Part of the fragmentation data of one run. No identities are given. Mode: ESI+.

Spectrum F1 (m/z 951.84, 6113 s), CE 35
```text
367.54 = 7
430.95 = 5
432.21 = 4
432.84 = 9
486.58 = 8
491.31 = 8
554.19 = 12
669.57 = 4
702.42 = 8
703.76 = 4
739.35 = 8
751.36 = 7
807.88 = 6
843.64 = 5
863.69 = 6
888.44 = 4
900.26 = 5
918.15 = 7
926.86 = 5
934.95 = 5
936.89 = 33
937.83 = 100
```

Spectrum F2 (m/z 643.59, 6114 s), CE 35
```text
308.45 = 4
333.36 = 4
335.33 = 100
336.43 = 26
576.27 = 4
611.51 = 5
625.44 = 15
643.75 = 4
```

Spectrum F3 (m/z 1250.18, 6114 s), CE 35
```text
729.43 = 9
743.19 = 13
744.57 = 4
981.57 = 32
982.58 = 9
995.68 = 71
996.69 = 11
999.17 = 5
1013.07 = 6
1014.22 = 11
1177.53 = 3
1233.74 = 100
1234.80 = 32
```

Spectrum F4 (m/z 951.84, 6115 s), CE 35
```text
403.41 = 3
431.68 = 6
433.40 = 4
435.15 = 5
447.05 = 11
448.24 = 6
450.57 = 5
458.09 = 7
465.26 = 7
503.07 = 6
504.32 = 5
694.30 = 6
698.62 = 7
722.45 = 3
795.91 = 10
817.70 = 5
895.59 = 7
921.50 = 4
925.35 = 5
935.46 = 7
936.79 = 22
937.78 = 100
```

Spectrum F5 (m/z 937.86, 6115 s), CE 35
```text
281.32 = 7
359.67 = 5
381.67 = 7
417.07 = 100
418.05 = 34
431.16 = 42
449.18 = 7
458.54 = 5
560.87 = 6
578.50 = 4
583.19 = 7
631.70 = 5
639.53 = 4
657.45 = 7
669.46 = 19
685.32 = 12
775.55 = 5
797.54 = 12
814.55 = 4
878.94 = 6
895.78 = 10
900.39 = 5
```

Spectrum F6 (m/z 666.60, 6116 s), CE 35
```text
267.03 = 15
335.29 = 14
378.55 = 23
380.23 = 14
387.32 = 20
498.40 = 18
518.56 = 15
537.68 = 17
554.18 = 22
599.29 = 34
603.36 = 20
607.22 = 20
609.71 = 34
610.41 = 20
617.25 = 63
621.47 = 26
630.68 = 23
634.63 = 22
635.55 = 53
647.60 = 68
648.53 = 100
649.29 = 34
```

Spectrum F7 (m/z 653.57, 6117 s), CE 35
```text
201.01 = 29
215.12 = 18
219.00 = 17
300.95 = 10
333.54 = 16
341.18 = 13
355.12 = 20
356.38 = 13
369.30 = 18
371.48 = 10
372.26 = 9
383.36 = 100
384.38 = 51
389.05 = 20
390.11 = 10
402.27 = 22
587.30 = 11
605.14 = 21
623.10 = 16
635.79 = 19
636.57 = 47
637.51 = 11
```

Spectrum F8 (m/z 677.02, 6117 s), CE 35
```text
283.18 = 39
324.98 = 35
390.22 = 28
398.40 = 44
465.46 = 29
473.33 = 32
475.39 = 30
533.45 = 28
546.38 = 29
552.34 = 29
597.34 = 57
601.55 = 33
603.17 = 34
609.39 = 36
616.58 = 55
617.57 = 35
619.66 = 29
640.63 = 49
641.82 = 37
643.11 = 38
658.59 = 96
659.50 = 100
```

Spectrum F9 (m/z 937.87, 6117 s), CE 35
```text
415.27 = 15
417.13 = 100
418.21 = 34
429.15 = 7
430.97 = 54
436.11 = 18
449.18 = 5
484.60 = 14
493.67 = 5
539.42 = 6
590.28 = 12
683.82 = 13
685.39 = 24
686.93 = 14
709.64 = 6
780.71 = 6
788.54 = 9
820.49 = 9
837.67 = 13
884.91 = 10
902.26 = 10
920.80 = 20
```

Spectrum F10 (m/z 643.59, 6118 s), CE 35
```text
293.33 = 10
308.31 = 13
335.38 = 10
336.51 = 48
337.46 = 52
345.32 = 13
347.43 = 9
425.42 = 8
440.03 = 11
442.36 = 19
469.33 = 9
479.05 = 12
497.15 = 9
503.37 = 10
518.42 = 7
571.36 = 10
587.42 = 22
595.98 = 26
599.22 = 11
609.83 = 9
627.36 = 100
629.04 = 13
```

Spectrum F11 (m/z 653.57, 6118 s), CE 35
```text
186.99 = 11
190.83 = 12
200.98 = 37
214.80 = 21
266.21 = 11
299.08 = 13
333.26 = 24
341.23 = 11
347.38 = 31
355.31 = 12
369.44 = 13
370.51 = 19
383.20 = 100
384.36 = 50
385.36 = 12
389.24 = 16
401.08 = 36
402.27 = 17
605.68 = 11
623.25 = 14
636.02 = 37
636.69 = 71
```

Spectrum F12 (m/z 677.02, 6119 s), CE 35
```text
213.18 = 12
282.99 = 14
351.22 = 24
356.38 = 20
367.12 = 15
368.81 = 24
389.38 = 14
420.47 = 20
505.31 = 19
507.10 = 13
533.58 = 13
559.44 = 15
583.38 = 20
589.30 = 20
595.18 = 13
605.89 = 15
618.56 = 23
640.70 = 69
641.72 = 29
645.30 = 25
658.47 = 100
659.53 = 82
```

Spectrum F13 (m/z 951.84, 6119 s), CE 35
```text
381.47 = 3
431.25 = 7
516.97 = 3
685.33 = 3
697.50 = 8
701.45 = 7
846.29 = 4
891.49 = 3
935.76 = 100
951.65 = 5
```

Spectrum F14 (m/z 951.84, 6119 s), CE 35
```text
431.26 = 14
432.92 = 18
435.29 = 6
447.12 = 10
449.17 = 6
453.22 = 5
463.23 = 5
498.22 = 4
503.87 = 4
521.98 = 4
583.37 = 4
681.41 = 6
698.53 = 5
727.53 = 6
841.77 = 6
857.31 = 6
891.61 = 15
919.78 = 11
921.61 = 7
935.46 = 19
936.90 = 11
937.84 = 100
```

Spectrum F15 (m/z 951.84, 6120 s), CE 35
```text
431.01 = 12
432.27 = 4
447.04 = 4
448.19 = 5
472.10 = 6
503.37 = 3
517.52 = 5
698.28 = 4
698.96 = 3
701.46 = 5
702.39 = 8
934.73 = 4
935.61 = 17
936.80 = 100
```

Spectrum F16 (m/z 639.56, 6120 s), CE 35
```text
247.12 = 8
282.25 = 100
333.32 = 90
335.52 = 7
369.33 = 7
370.38 = 7
371.27 = 10
372.29 = 10
389.35 = 34
390.35 = 17
406.64 = 8
407.95 = 10
573.13 = 14
591.33 = 18
594.68 = 81
605.20 = 7
609.43 = 12
611.47 = 7
612.60 = 22
621.75 = 22
622.54 = 50
623.53 = 16
```

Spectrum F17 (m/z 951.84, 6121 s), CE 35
```text
430.97 = 13
439.31 = 5
449.19 = 3
472.21 = 3
683.53 = 7
697.50 = 9
701.21 = 10
890.08 = 3
933.53 = 5
935.16 = 4
935.86 = 100
951.77 = 4
```

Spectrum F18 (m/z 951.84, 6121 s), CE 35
```text
431.04 = 18
432.06 = 9
490.29 = 3
535.39 = 5
564.18 = 3
644.58 = 8
697.57 = 4
701.20 = 15
711.70 = 3
727.56 = 3
770.79 = 4
804.56 = 4
822.74 = 3
864.60 = 6
892.32 = 4
920.07 = 5
934.22 = 5
935.00 = 5
935.97 = 35
936.86 = 100
```

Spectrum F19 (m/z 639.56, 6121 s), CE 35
```text
248.38 = 7
266.34 = 6
282.24 = 45
283.36 = 32
308.38 = 15
333.36 = 100
334.40 = 43
335.34 = 83
371.34 = 7
389.21 = 19
390.40 = 15
391.39 = 19
408.81 = 7
469.02 = 8
527.52 = 10
574.45 = 8
583.22 = 7
592.01 = 12
595.54 = 56
605.33 = 17
622.65 = 23
623.36 = 66
```

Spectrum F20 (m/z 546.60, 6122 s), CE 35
```text
294.23 = 8
295.68 = 6
296.35 = 100
297.33 = 13
479.14 = 3
528.40 = 10
529.25 = 5
546.61 = 9
```

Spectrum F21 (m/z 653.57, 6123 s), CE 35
```text
190.97 = 17
201.04 = 35
215.03 = 14
247.12 = 9
257.21 = 15
265.32 = 9
285.14 = 9
313.24 = 12
323.23 = 9
327.24 = 11
333.30 = 15
341.16 = 9
355.19 = 34
369.48 = 11
371.24 = 13
383.27 = 100
389.39 = 16
401.22 = 63
406.81 = 23
599.56 = 11
634.62 = 30
635.50 = 75
```

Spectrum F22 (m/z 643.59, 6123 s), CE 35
```text
191.20 = 6
228.19 = 9
308.70 = 9
312.74 = 8
325.23 = 9
333.16 = 10
335.39 = 95
336.46 = 100
337.39 = 52
341.36 = 8
355.00 = 8
372.44 = 7
520.67 = 6
535.34 = 12
541.66 = 9
544.72 = 9
577.38 = 7
583.21 = 10
586.63 = 15
612.99 = 13
626.45 = 44
627.29 = 19
```

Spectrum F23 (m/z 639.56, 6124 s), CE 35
```text
187.11 = 3
220.95 = 4
308.36 = 5
331.30 = 5
333.30 = 3
369.20 = 20
371.27 = 25
373.13 = 13
387.10 = 21
388.75 = 11
389.35 = 56
406.85 = 26
435.63 = 3
487.33 = 4
507.39 = 3
537.34 = 6
581.35 = 6
590.26 = 3
603.28 = 7
611.61 = 39
621.35 = 100
622.27 = 5
```

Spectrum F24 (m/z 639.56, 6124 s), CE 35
```text
247.21 = 5
282.28 = 82
283.38 = 4
308.31 = 9
333.45 = 100
335.61 = 9
369.38 = 4
371.22 = 16
372.34 = 4
388.97 = 18
390.16 = 28
407.32 = 5
573.31 = 8
587.27 = 4
591.25 = 12
594.66 = 78
609.51 = 4
611.51 = 10
612.45 = 16
621.47 = 22
622.43 = 48
623.53 = 5
```

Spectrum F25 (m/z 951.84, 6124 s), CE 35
```text
430.86 = 9
431.55 = 3
449.29 = 5
697.46 = 8
701.31 = 18
703.44 = 3
807.55 = 4
933.52 = 10
934.14 = 4
935.75 = 100
```

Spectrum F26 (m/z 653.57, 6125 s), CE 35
```text
201.06 = 25
215.09 = 18
229.10 = 8
233.00 = 9
314.92 = 9
333.21 = 9
341.30 = 12
350.96 = 7
355.37 = 15
369.17 = 15
371.31 = 18
373.35 = 14
383.34 = 100
389.34 = 25
401.28 = 37
406.78 = 12
443.34 = 8
593.41 = 9
599.49 = 8
603.92 = 11
634.70 = 23
635.60 = 83
```

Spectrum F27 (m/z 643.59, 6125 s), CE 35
```text
225.42 = 4
268.88 = 5
309.46 = 6
327.09 = 7
335.40 = 100
336.44 = 93
337.34 = 38
353.18 = 10
355.14 = 9
371.56 = 6
387.27 = 4
393.50 = 4
481.24 = 8
503.45 = 4
587.57 = 4
595.41 = 7
598.43 = 4
599.40 = 11
608.51 = 5
612.54 = 4
626.29 = 18
627.16 = 11
```

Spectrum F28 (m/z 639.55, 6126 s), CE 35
```text
249.21 = 7
253.24 = 5
333.27 = 5
335.56 = 6
345.06 = 7
369.32 = 16
371.25 = 40
373.46 = 6
387.14 = 11
388.75 = 21
389.37 = 93
406.69 = 50
425.21 = 5
429.67 = 5
545.19 = 7
590.34 = 9
603.27 = 6
607.41 = 7
611.50 = 44
620.57 = 11
621.44 = 100
622.39 = 9
```

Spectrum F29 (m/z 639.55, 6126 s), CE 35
```text
219.93 = 5
247.24 = 6
265.22 = 11
282.23 = 85
333.42 = 100
335.47 = 6
371.28 = 9
372.36 = 9
389.22 = 14
390.25 = 16
407.03 = 8
407.74 = 7
523.40 = 5
555.89 = 7
573.48 = 7
591.20 = 15
594.60 = 75
604.53 = 6
611.32 = 8
612.52 = 5
621.60 = 23
622.42 = 35
```

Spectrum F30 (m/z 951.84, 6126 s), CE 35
```text
319.09 = 3
396.23 = 4
430.54 = 3
431.18 = 9
432.17 = 9
489.00 = 3
503.91 = 4
545.32 = 5
626.97 = 3
684.27 = 3
686.64 = 3
698.52 = 7
766.68 = 3
933.36 = 3
936.14 = 47
936.91 = 100
```

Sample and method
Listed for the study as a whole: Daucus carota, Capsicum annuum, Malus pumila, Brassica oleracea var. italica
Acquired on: LTQ-FT (Thermo Fisher Scientific)
Sample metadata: organism: Cucurbita maxima; tissue: fruit; isolate: KDRI2022_SE62_KP014
Project: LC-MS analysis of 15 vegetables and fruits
